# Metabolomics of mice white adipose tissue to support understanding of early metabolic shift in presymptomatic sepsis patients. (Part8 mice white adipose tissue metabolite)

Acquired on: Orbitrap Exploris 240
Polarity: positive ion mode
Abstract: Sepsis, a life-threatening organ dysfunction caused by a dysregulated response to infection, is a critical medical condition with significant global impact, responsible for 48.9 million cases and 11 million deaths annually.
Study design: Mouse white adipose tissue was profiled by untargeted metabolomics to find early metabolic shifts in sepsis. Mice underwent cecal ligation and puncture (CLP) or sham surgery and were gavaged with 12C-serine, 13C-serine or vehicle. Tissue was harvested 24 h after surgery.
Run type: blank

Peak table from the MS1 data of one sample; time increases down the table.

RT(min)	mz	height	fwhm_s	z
12.44	193.159	5.8e4	17	-
12.44	148.097	5.6e4	16	-
12.44	158.118	5.4e4	9	-
12.45	427.303	1.8e5	7	-
12.45	305.248	8.8e4	6	-
12.45	448.350	6.6e4	6	-
12.46	554.429	2.0e5	7	1
12.46	243.195	7.6e4	67	-
12.46	387.310	7.5e4	5	-
12.46	237.185	6.9e4	25	-
12.46	470.812	5.2e4	9	-
12.47	333.300	2.6e5	11	1
12.47	350.327	1.7e5	8	-
12.47	624.236	8.4e4	16	-
12.47	113.096	7.0e4	76	-
12.47	433.332	6.8e4	5	-
12.47	135.102	6.4e4	5	-
12.47	209.138	6.3e4	5	-
12.47	380.337	6.1e4	18	-
12.47	308.280	6.1e4	12	-
12.47	700.261	5.9e4	12	-
12.47	268.227	5.7e4	7	-
12.47	267.268	5.5e4	14	-
12.47	285.206	5.4e4	7	-
12.48	348.275	2.4e5	7	-
12.48	579.361	7.7e4	5	-
12.48	143.107	7.3e4	11	-
12.48	359.243	7.1e4	20	-
12.48	73.969	6.5e4	9	-
12.48	97.101	6.5e4	9	-
12.48	430.389	5.5e4	7	-
12.48	106.086	5.4e4	5	-
12.48	215.070	5.1e4	7	-
12.49	213.160	7.6e4	41	-
12.49	469.329	6.5e4	9	-
12.49	158.962	6.5e4	9	-
12.49	313.177	6.2e4	4	-
12.49	343.296	6.2e4	15	-
12.49	195.101	5.9e4	13	-
12.49	257.248	5.3e4	9	-
